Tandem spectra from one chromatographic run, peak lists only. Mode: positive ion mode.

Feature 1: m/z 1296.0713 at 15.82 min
{"mz": 637.3047, "i": 5}
{"mz": 659.2870, "i": 100}
{"mz": 660.2902, "i": 35}
{"mz": 661.2949, "i": 7}
{"mz": 974.9374, "i": 4}
{"mz": 977.4353, "i": 27}
{"mz": 977.9366, "i": 29}
{"mz": 978.4379, "i": 18}
{"mz": 978.9420, "i": 7}
{"mz": 1293.0796, "i": 7}
{"mz": 1293.5830, "i": 8}
{"mz": 1294.0872, "i": 5}
{"mz": 1296.0845, "i": 50}

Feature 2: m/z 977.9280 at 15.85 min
{"mz": 637.3036, "i": 7}
{"mz": 659.2871, "i": 100}
{"mz": 660.2906, "i": 38}
{"mz": 661.2920, "i": 8}
{"mz": 974.9333, "i": 5}
{"mz": 977.9362, "i": 91}

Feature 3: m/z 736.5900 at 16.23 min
{"mz": 378.2890, "i": 31}
{"mz": 378.7905, "i": 15}
{"mz": 379.2916, "i": 5}
{"mz": 381.2971, "i": 100}
{"mz": 382.3005, "i": 18}
{"mz": 557.4426, "i": 20}
{"mz": 557.9442, "i": 13}
{"mz": 558.4462, "i": 6}

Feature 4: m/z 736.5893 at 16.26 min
{"mz": 245.1580, "i": 4}
{"mz": 378.2896, "i": 39}
{"mz": 378.7904, "i": 18}
{"mz": 379.2914, "i": 6}
{"mz": 381.2975, "i": 100}
{"mz": 382.3012, "i": 19}
{"mz": 557.4422, "i": 20}
{"mz": 557.9445, "i": 13}
{"mz": 558.4455, "i": 6}

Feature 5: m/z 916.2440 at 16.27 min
{"mz": 378.2890, "i": 100}
{"mz": 378.7905, "i": 46}
{"mz": 379.2927, "i": 12}
{"mz": 557.4434, "i": 55}
{"mz": 557.9449, "i": 39}
{"mz": 558.4455, "i": 15}
{"mz": 736.5973, "i": 4}

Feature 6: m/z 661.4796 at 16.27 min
{"mz": 301.1410, "i": 15}
{"mz": 302.1460, "i": 5}
{"mz": 381.2963, "i": 4}
{"mz": 661.4858, "i": 100}

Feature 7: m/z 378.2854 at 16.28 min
{"mz": 85.1022, "i": 9}
{"mz": 112.0278, "i": 17}
{"mz": 131.0009, "i": 34}
{"mz": 149.0123, "i": 11}
{"mz": 223.0485, "i": 10}
{"mz": 245.1578, "i": 9}
{"mz": 323.2256, "i": 21}
{"mz": 341.2364, "i": 27}
{"mz": 359.2481, "i": 15}
{"mz": 378.2887, "i": 100}

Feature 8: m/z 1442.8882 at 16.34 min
{"mz": 496.2946, "i": 100}
{"mz": 497.2988, "i": 28}
{"mz": 498.3009, "i": 4}
{"mz": 969.5984, "i": 41}
{"mz": 970.6019, "i": 24}
{"mz": 971.6038, "i": 7}

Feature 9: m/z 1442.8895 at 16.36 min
{"mz": 496.2949, "i": 100}
{"mz": 497.2992, "i": 30}
{"mz": 969.5989, "i": 43}
{"mz": 970.6028, "i": 26}
{"mz": 971.6034, "i": 7}

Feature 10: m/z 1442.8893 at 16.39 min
{"mz": 496.2952, "i": 100}
{"mz": 497.2984, "i": 25}
{"mz": 498.3040, "i": 5}
{"mz": 969.6014, "i": 49}
{"mz": 970.6035, "i": 28}
{"mz": 971.6114, "i": 7}

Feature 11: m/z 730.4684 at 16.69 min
{"mz": 89.0597, "i": 3}
{"mz": 727.9979, "i": 6}
{"mz": 728.4987, "i": 6}
{"mz": 730.4761, "i": 100}

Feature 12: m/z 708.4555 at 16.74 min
{"mz": 89.0601, "i": 3}
{"mz": 705.9866, "i": 6}
{"mz": 706.4880, "i": 6}
{"mz": 708.4624, "i": 100}

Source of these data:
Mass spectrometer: impact
Medium: LB
Extract: ethyl acetate
Treatment: untreated control
Time: 48 h
Run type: medium control
Title: Burkholderia trimethoprim LB
